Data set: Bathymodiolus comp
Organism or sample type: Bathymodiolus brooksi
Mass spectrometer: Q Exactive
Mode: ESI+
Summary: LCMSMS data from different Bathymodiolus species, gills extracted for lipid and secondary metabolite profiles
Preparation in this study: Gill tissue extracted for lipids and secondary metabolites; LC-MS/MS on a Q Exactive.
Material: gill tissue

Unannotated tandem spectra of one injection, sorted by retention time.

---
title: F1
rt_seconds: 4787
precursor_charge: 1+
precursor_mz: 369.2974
mz: [51.9408, 59.0499, 80.9484, 82.9454, 90.9770, 101.0602, 107.9673, 164.9202, 183.0631, 203.8818, 209.0788, 219.8768, 232.9066, 285.8150, 287.8319, 294.8138, 297.8184, 300.8256, 301.1424, 301.2118, 307.2442, 308.8436, 311.0567, 318.8334, 326.8522, 340.9142, 344.8634, 369.2981]
intensity: [0.01, 0.03, 0.03, 0.02, 0.10, 0.05, 0.02, 0.10, 0.03, 0.02, 0.01, 0.01, 0.04, 0.07, 0.03, 0.01, 0.03, 0.02, 0.02, 0.02, 0.02, 0.02, 0.01, 0.01, 0.03, 0.02, 0.05, 1.00]

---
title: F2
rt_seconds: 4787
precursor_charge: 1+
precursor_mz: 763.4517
mz: [80.9484, 82.9455, 90.9771, 100.9455, 120.9663, 158.9639, 164.0083, 176.9919, 198.9742, 199.9778, 216.9227, 216.9849, 218.9196, 226.9513, 285.3585, 299.1958, 354.8964, 435.1880, 487.2421, 509.2225, 565.6121, 621.4865, 622.4904, 623.5006, 689.4115, 716.7977, 731.4195, 763.4439]
intensity: [0.06, 0.02, 0.20, 0.01, 0.08, 0.14, 0.11, 0.03, 1.00, 0.02, 0.09, 0.08, 0.15, 0.30, 0.01, 0.05, 0.01, 0.08, 0.08, 0.02, 0.01, 0.08, 0.04, 0.01, 0.01, 0.01, 0.01, 0.31]

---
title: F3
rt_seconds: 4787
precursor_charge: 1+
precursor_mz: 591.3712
mz: [62.9823, 80.9483, 82.9452, 89.0598, 90.9771, 102.0168, 158.9638, 200.9525, 216.8321, 216.9220, 226.9513, 227.0162, 227.1403, 248.2202, 279.9208, 374.9022, 387.0094, 455.2348, 545.3693, 591.3693]
intensity: [0.02, 0.06, 0.01, 0.01, 0.13, 0.01, 0.08, 0.01, 0.01, 0.05, 0.07, 0.01, 0.01, 0.01, 0.01, 0.01, 0.04, 0.01, 0.06, 1.00]

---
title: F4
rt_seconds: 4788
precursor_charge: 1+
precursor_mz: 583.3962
mz: [80.0314, 80.9483, 82.9453, 90.9771, 100.0379, 107.9671, 155.8165, 158.9641, 164.9202, 216.9226, 226.9511, 243.9407, 280.9383, 310.8501, 311.1289, 325.1403, 336.8060, 347.8853, 481.3017, 515.0454, 515.2616, 583.3972]
intensity: [0.01, 0.08, 0.02, 0.20, 0.01, 0.02, 0.01, 0.12, 0.05, 0.02, 0.12, 0.02, 0.01, 0.02, 0.02, 0.01, 0.02, 0.01, 0.02, 0.01, 0.12, 1.00]

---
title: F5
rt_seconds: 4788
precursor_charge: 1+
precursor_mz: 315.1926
mz: [62.9824, 70.0657, 84.0813, 90.9771, 102.9486, 116.9642, 144.9950, 163.0063, 197.9197, 218.1902, 225.8859, 240.2321, 254.2117, 254.2481, 255.1576, 255.2142, 255.2517, 268.2637, 269.2665, 270.2425, 270.2703, 308.8072]
intensity: [0.07, 0.03, 0.06, 0.04, 0.06, 0.04, 0.04, 0.07, 0.03, 0.03, 0.03, 0.05, 1.00, 0.53, 0.05, 0.08, 0.04, 0.05, 0.37, 0.06, 0.06, 0.03]

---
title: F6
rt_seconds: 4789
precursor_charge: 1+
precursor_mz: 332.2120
mz: [80.9485, 85.9458, 98.9846, 103.9563, 119.9512, 131.9877, 132.9587, 144.9589, 268.2632, 269.2667, 270.2697, 271.2727, 322.9023, 332.2122]
intensity: [0.01, 0.01, 0.03, 0.01, 0.01, 0.01, 0.01, 0.01, 0.03, 0.08, 0.28, 0.03, 0.02, 1.00]

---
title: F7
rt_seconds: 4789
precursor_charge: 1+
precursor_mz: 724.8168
mz: [90.9772, 158.9638, 216.9228, 226.9514, 440.7083, 454.7232, 456.7006, 468.7386, 481.7584, 482.7537, 484.7344, 490.7599, 502.7410, 504.7795, 505.7464, 518.7927, 519.7651, 542.7004, 544.7905, 548.6765, 549.8130, 555.7842, 556.7144, 560.6722, 562.6940, 576.7087, 590.7210, 592.7009]
intensity: [0.42, 0.24, 0.16, 0.24, 0.18, 0.58, 0.15, 1.00, 0.14, 1.00, 0.14, 0.14, 0.19, 0.30, 0.20, 0.18, 0.17, 0.15, 0.17, 0.19, 0.17, 0.14, 0.21, 0.16, 0.31, 0.32, 0.22, 0.14]

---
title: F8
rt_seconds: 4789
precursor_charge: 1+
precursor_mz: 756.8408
mz: [80.9483, 82.9453, 86.0966, 90.9771, 133.0195, 158.9639, 184.0729, 198.9571, 216.9227, 218.9202, 226.9513, 231.0613, 290.8680, 482.7559, 558.6703, 598.9000, 688.4849, 689.4868]
intensity: [0.20, 0.06, 0.05, 1.00, 0.04, 0.49, 0.38, 0.06, 0.35, 0.07, 0.73, 0.05, 0.06, 0.09, 0.06, 0.05, 0.60, 0.09]

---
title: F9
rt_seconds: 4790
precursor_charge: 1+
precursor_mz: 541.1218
mz: [59.0498, 62.9821, 64.9782, 80.9486, 82.9453, 90.9767, 158.9642, 200.9523, 216.9225, 218.9209, 226.9528, 299.3001, 315.1214, 330.2986, 336.8005, 348.0357, 350.8181, 355.1367, 364.8353, 381.1523, 393.7456, 398.0147, 423.7459, 472.2396, 539.2834, 541.1204]
intensity: [0.03, 0.03, 0.03, 0.15, 0.05, 0.20, 0.08, 0.03, 0.03, 0.03, 0.04, 0.02, 0.02, 0.02, 0.03, 0.08, 0.03, 0.03, 0.03, 0.02, 0.03, 0.19, 0.02, 0.03, 0.02, 1.00]

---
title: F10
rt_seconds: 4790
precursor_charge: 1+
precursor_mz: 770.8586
mz: [90.9770, 158.9642, 184.0736, 216.9225, 226.9516, 307.1358, 450.7284, 454.7236, 464.7441, 467.7429, 468.7381, 480.7577, 481.7572, 482.7537, 483.7549, 484.7406, 494.7742, 495.7718, 496.7694, 497.7713, 498.7480, 510.7869, 516.7576, 528.7648, 530.7747, 558.8044, 572.8212, 578.7955]
intensity: [0.23, 0.24, 0.06, 0.14, 0.75, 0.06, 0.05, 0.09, 0.06, 0.05, 0.45, 0.06, 0.12, 1.00, 0.10, 0.05, 0.05, 0.08, 0.80, 0.07, 0.15, 0.08, 0.15, 0.06, 0.07, 0.11, 0.20, 0.07]

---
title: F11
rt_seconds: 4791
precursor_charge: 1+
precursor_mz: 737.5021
mz: [62.9826, 66.9981, 80.9484, 90.9772, 113.0923, 120.9664, 146.9810, 156.0152, 158.9641, 164.0090, 195.0057, 198.9575, 198.9748, 216.9233, 218.9203, 226.9518, 313.2730, 339.1605, 442.5416, 494.7436, 562.8901, 737.5023]
intensity: [0.01, 0.06, 0.05, 0.15, 0.01, 0.01, 0.01, 0.01, 0.08, 0.05, 0.01, 0.01, 0.04, 0.06, 0.01, 0.11, 0.01, 0.01, 0.01, 0.01, 0.01, 1.00]

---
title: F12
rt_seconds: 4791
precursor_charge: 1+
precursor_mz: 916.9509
mz: [80.9484, 90.9771, 146.9817, 158.9639, 216.9228, 218.9200, 226.9514, 319.8339, 323.8300, 333.8497, 337.8447, 350.8532, 351.8606, 364.8669, 367.8555, 377.8731, 381.8705, 395.8862, 409.9027, 413.8964, 440.7932, 454.8095, 456.7866, 468.8294, 470.8065, 484.8188, 498.8353, 512.8532]
intensity: [0.16, 0.50, 0.06, 0.39, 0.20, 0.06, 0.55, 0.17, 0.10, 0.13, 0.18, 0.06, 0.13, 0.06, 0.16, 0.06, 0.50, 1.00, 0.66, 0.11, 0.12, 0.21, 0.13, 0.09, 0.12, 0.14, 0.17, 0.23]

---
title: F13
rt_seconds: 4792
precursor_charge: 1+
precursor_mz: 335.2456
mz: [62.9824, 80.9485, 82.9455, 85.9460, 90.9771, 102.9486, 132.9590, 144.9588, 163.0060, 201.8651, 208.8836, 219.8751, 220.8831, 225.8868, 226.8945, 236.8785, 238.2165, 250.8952, 253.8797, 254.8880, 274.1934, 275.1971, 281.8207, 303.1407, 308.8078, 309.8156, 320.9053, 324.9008]
intensity: [0.25, 0.20, 0.08, 0.07, 0.20, 0.07, 0.10, 0.07, 0.07, 0.10, 0.09, 0.24, 0.07, 0.09, 0.08, 0.08, 0.71, 0.09, 0.09, 0.08, 1.00, 0.07, 0.10, 0.35, 0.12, 0.07, 0.09, 0.12]

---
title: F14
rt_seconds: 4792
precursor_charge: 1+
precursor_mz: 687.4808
mz: [62.9825, 65.9732, 80.9485, 82.9456, 90.9771, 141.0628, 151.9857, 158.9639, 169.9955, 216.9235, 217.9514, 218.9210, 226.9518, 240.9079, 307.2738, 339.1631, 402.8793, 547.4786, 602.0266, 687.4822]
intensity: [0.02, 0.01, 0.09, 0.03, 0.26, 0.01, 0.05, 0.16, 0.22, 0.09, 0.01, 0.09, 0.16, 0.02, 0.02, 0.02, 0.01, 0.01, 0.01, 1.00]

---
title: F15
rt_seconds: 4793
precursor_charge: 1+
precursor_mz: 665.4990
mz: [62.9823, 80.9483, 90.9771, 101.9717, 130.0030, 148.0134, 158.9639, 198.9568, 216.9225, 218.9191, 226.9515, 500.4817, 530.6667, 534.6625, 540.4750, 541.4784, 548.6767, 549.6712, 550.6638, 558.4856, 559.4873, 562.6908]
intensity: [0.03, 0.05, 0.13, 0.01, 0.19, 1.00, 0.08, 0.10, 0.05, 0.01, 0.12, 0.01, 0.04, 0.01, 0.54, 0.07, 0.09, 0.03, 0.01, 0.75, 0.10, 0.04]

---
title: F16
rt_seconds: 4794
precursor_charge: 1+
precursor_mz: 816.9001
mz: [57.0708, 80.9484, 90.9771, 146.9821, 158.9646, 216.9230, 226.9514, 372.7694, 374.7851, 386.7852, 400.7970, 405.8230, 414.8152, 420.7909, 423.8321, 428.8335, 432.8250, 434.8057, 437.8447, 439.8270, 448.8227, 481.8745, 482.7554, 482.8776, 495.8878, 496.7723, 496.8938, 510.7830]
intensity: [0.12, 0.28, 0.86, 0.25, 0.61, 0.48, 0.65, 0.24, 0.23, 0.32, 0.44, 0.11, 0.43, 0.26, 0.29, 0.28, 0.32, 0.35, 0.26, 0.12, 0.12, 0.11, 0.24, 0.12, 1.00, 0.43, 0.10, 0.13]

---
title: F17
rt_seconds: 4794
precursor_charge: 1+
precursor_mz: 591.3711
mz: [60.0512, 62.9823, 71.0860, 80.9484, 82.9454, 90.9770, 113.1277, 158.9645, 216.9214, 226.9503, 265.0233, 337.3295, 387.0109, 424.8825, 454.9998, 522.9286, 545.3615, 591.3705]
intensity: [0.01, 0.01, 0.01, 0.07, 0.01, 0.12, 0.01, 0.05, 0.04, 0.05, 0.01, 0.01, 0.04, 0.01, 0.01, 0.01, 0.05, 1.00]

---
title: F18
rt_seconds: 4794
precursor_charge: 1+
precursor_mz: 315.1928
mz: [62.9824, 70.0658, 80.9485, 84.0814, 90.9772, 102.9485, 116.9642, 144.9585, 144.9950, 163.0054, 197.9207, 215.0900, 240.2324, 254.2120, 254.2482, 255.1575, 255.2145, 255.2515, 268.2642, 269.2666, 270.2431, 270.2703]
intensity: [0.06, 0.04, 0.04, 0.04, 0.02, 0.06, 0.05, 0.04, 0.04, 0.08, 0.04, 0.02, 0.05, 1.00, 0.53, 0.06, 0.06, 0.05, 0.05, 0.39, 0.07, 0.05]

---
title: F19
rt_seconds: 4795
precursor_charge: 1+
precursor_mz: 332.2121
mz: [80.9484, 85.9460, 91.0546, 98.9846, 102.9488, 103.9561, 116.9639, 119.9507, 130.9794, 131.9874, 132.9588, 144.9587, 240.2696, 268.2634, 269.2668, 270.2698, 271.2727, 272.2210, 321.9066, 322.9019, 332.2122]
intensity: [0.01, 0.01, 0.01, 0.04, 0.01, 0.01, 0.01, 0.01, 0.01, 0.01, 0.01, 0.01, 0.01, 0.03, 0.08, 0.28, 0.03, 0.01, 0.01, 0.03, 1.00]

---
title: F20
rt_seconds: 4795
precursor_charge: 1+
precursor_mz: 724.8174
mz: [66.9475, 80.9484, 90.9773, 158.9642, 216.9222, 226.9514, 440.7067, 454.7233, 467.7418, 468.7386, 482.7541, 484.7316, 502.7429, 504.7799, 505.7447, 518.7953, 519.7598, 526.7062, 541.7699, 544.7912, 548.6805, 549.8118, 556.7156, 560.6799, 562.6925, 576.7075, 578.6879, 590.7238]
intensity: [0.20, 0.15, 0.36, 0.24, 0.17, 0.24, 0.21, 0.61, 0.14, 0.99, 1.00, 0.19, 0.18, 0.29, 0.24, 0.15, 0.17, 0.14, 0.15, 0.20, 0.16, 0.15, 0.23, 0.16, 0.32, 0.29, 0.18, 0.22]

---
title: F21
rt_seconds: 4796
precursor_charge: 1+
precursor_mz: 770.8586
mz: [80.9484, 90.9771, 158.9641, 184.0734, 216.9228, 226.9516, 307.1370, 454.7240, 464.7439, 467.7419, 468.7381, 480.7587, 481.7588, 482.7539, 483.7553, 494.7720, 495.7774, 496.7700, 497.7681, 498.7491, 510.7877, 516.7587, 528.7601, 542.7781, 558.8055, 564.7802, 572.8224, 578.7985]
intensity: [0.06, 0.22, 0.19, 0.07, 0.14, 0.70, 0.05, 0.08, 0.05, 0.04, 0.40, 0.09, 0.10, 1.00, 0.09, 0.05, 0.07, 0.71, 0.07, 0.14, 0.07, 0.11, 0.05, 0.05, 0.11, 0.07, 0.16, 0.05]

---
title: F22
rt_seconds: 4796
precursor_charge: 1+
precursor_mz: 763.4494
mz: [80.9484, 82.9455, 83.0858, 90.9771, 95.0863, 120.9662, 158.9642, 164.0086, 176.9923, 198.9742, 199.9774, 216.9230, 216.9847, 218.9194, 226.9515, 299.1970, 354.8927, 435.1883, 487.2433, 488.2441, 509.2257, 601.5127, 621.4837, 622.4897, 623.4976, 680.1144, 689.4061, 763.4427]
intensity: [0.07, 0.04, 0.01, 0.20, 0.01, 0.09, 0.15, 0.10, 0.04, 1.00, 0.03, 0.07, 0.09, 0.15, 0.26, 0.04, 0.01, 0.06, 0.07, 0.02, 0.06, 0.02, 0.06, 0.04, 0.02, 0.01, 0.02, 0.25]

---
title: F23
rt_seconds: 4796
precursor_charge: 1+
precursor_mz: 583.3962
mz: [59.0211, 80.9484, 82.9454, 90.9771, 107.9673, 158.9639, 164.9209, 175.9546, 216.9231, 226.9509, 243.9421, 280.9408, 294.9562, 310.8510, 319.3189, 382.8027, 399.2508, 408.7424, 458.3667, 515.2618, 583.3964]
intensity: [0.01, 0.09, 0.02, 0.19, 0.02, 0.11, 0.02, 0.02, 0.02, 0.11, 0.03, 0.01, 0.02, 0.05, 0.01, 0.01, 0.01, 0.01, 0.01, 0.12, 1.00]

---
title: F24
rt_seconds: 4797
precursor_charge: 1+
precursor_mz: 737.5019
mz: [57.0707, 62.9825, 80.9481, 82.9454, 90.9771, 120.9665, 144.8307, 158.9643, 164.0087, 164.1555, 195.0026, 198.9579, 198.9754, 216.9237, 218.9217, 226.9516, 317.0189, 339.1599, 393.1566, 496.7309, 595.4672, 596.4764, 597.4863, 698.0932, 737.5031]
intensity: [0.01, 0.01, 0.06, 0.01, 0.18, 0.04, 0.01, 0.09, 0.04, 0.01, 0.01, 0.01, 0.04, 0.06, 0.01, 0.11, 0.01, 0.01, 0.01, 0.01, 0.01, 0.01, 0.01, 0.01, 1.00]

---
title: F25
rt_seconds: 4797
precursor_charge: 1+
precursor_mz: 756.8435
mz: [55.0550, 62.9826, 80.9484, 82.9456, 90.9771, 146.9817, 158.9638, 184.0733, 198.9728, 213.9446, 216.9227, 226.9510, 300.8939, 482.7531, 688.4830, 689.4878, 714.1407]
intensity: [0.06, 0.07, 0.30, 0.09, 1.00, 0.06, 0.65, 0.47, 0.16, 0.06, 0.43, 0.77, 0.08, 0.07, 0.86, 0.09, 0.07]

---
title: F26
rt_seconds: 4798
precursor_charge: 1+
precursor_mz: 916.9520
mz: [80.9483, 90.9771, 158.9641, 216.9234, 226.9511, 319.8330, 333.8490, 337.8447, 351.8603, 363.8595, 364.7423, 364.8680, 367.8549, 381.8706, 395.8859, 409.9019, 413.8969, 427.9126, 440.7908, 442.7735, 454.8086, 456.7879, 468.8226, 470.8034, 484.8202, 498.8356, 512.8557, 526.8670]
intensity: [0.15, 0.63, 0.35, 0.22, 0.58, 0.24, 0.15, 0.28, 0.22, 0.06, 0.06, 0.06, 0.11, 0.52, 1.00, 0.77, 0.13, 0.13, 0.17, 0.11, 0.20, 0.15, 0.13, 0.16, 0.14, 0.16, 0.23, 0.10]

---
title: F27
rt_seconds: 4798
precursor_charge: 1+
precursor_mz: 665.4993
mz: [62.9825, 80.9485, 90.9771, 101.9719, 130.0029, 148.0134, 149.0171, 158.9641, 198.9567, 216.9226, 218.9194, 226.9517, 500.4820, 530.6666, 540.4752, 541.4791, 548.6774, 558.4856, 559.4893, 562.6910, 564.6766]
intensity: [0.03, 0.05, 0.14, 0.03, 0.22, 1.00, 0.01, 0.07, 0.13, 0.06, 0.03, 0.11, 0.03, 0.01, 0.60, 0.09, 0.07, 0.76, 0.12, 0.04, 0.01]

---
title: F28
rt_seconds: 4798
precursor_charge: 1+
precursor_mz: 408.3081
mz: [62.9824, 77.9694, 80.9485, 81.0191, 90.9771, 94.0268, 178.1205, 197.9611, 208.8840, 219.8755, 220.8838, 236.8778, 250.1780, 250.8941, 264.9099, 275.8117, 280.9789, 294.9569, 294.9924, 308.8077, 309.8160, 322.8230, 323.8298, 326.8201, 336.8031, 350.8191, 354.8138, 382.8079]
intensity: [0.15, 0.23, 0.22, 1.00, 0.74, 0.32, 0.16, 0.14, 0.14, 0.20, 0.40, 0.16, 0.71, 0.30, 0.28, 0.17, 0.16, 0.46, 0.15, 0.52, 0.24, 0.20, 0.14, 0.23, 0.29, 0.27, 0.16, 0.18]

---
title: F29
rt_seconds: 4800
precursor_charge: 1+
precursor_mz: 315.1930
mz: [51.9407, 62.9824, 80.9485, 84.0814, 90.9768, 102.9485, 116.9642, 144.9952, 163.0057, 197.9204, 240.2312, 254.2120, 254.2481, 255.1574, 255.2143, 255.2523, 268.2639, 269.2664, 270.2430, 270.2706]
intensity: [0.03, 0.06, 0.04, 0.05, 0.03, 0.07, 0.05, 0.06, 0.08, 0.06, 0.06, 1.00, 0.52, 0.05, 0.07, 0.04, 0.05, 0.39, 0.06, 0.05]

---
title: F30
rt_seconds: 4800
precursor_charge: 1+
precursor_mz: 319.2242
mz: [51.9407, 85.9459, 90.9772, 102.9485, 103.9564, 114.9485, 119.9509, 130.9795, 131.9875, 132.9590, 144.9588, 146.9743, 159.0650, 191.0662, 208.8819, 219.8753, 220.8835, 226.8939, 236.8775, 250.8936, 254.8885, 257.2303, 280.8136, 298.8232, 308.8081, 309.8135, 314.8175, 319.2253]
intensity: [0.25, 0.24, 0.71, 0.28, 0.26, 0.20, 0.31, 0.27, 0.22, 0.44, 0.29, 0.24, 0.24, 0.24, 0.30, 0.24, 0.43, 0.26, 0.54, 0.22, 0.68, 1.00, 0.21, 0.43, 0.90, 0.24, 0.53, 0.49]

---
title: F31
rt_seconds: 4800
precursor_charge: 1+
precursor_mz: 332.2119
mz: [80.9483, 85.9461, 91.0546, 98.9846, 102.9486, 103.9562, 116.9641, 119.9508, 130.9796, 131.9876, 132.9586, 144.9585, 203.8808, 240.2690, 268.2633, 269.2668, 270.2698, 271.2723, 272.2215, 321.9043, 322.9025, 332.2124]
intensity: [0.01, 0.01, 0.01, 0.03, 0.01, 0.01, 0.01, 0.01, 0.01, 0.01, 0.01, 0.01, 0.01, 0.01, 0.03, 0.08, 0.28, 0.03, 0.01, 0.01, 0.02, 1.00]
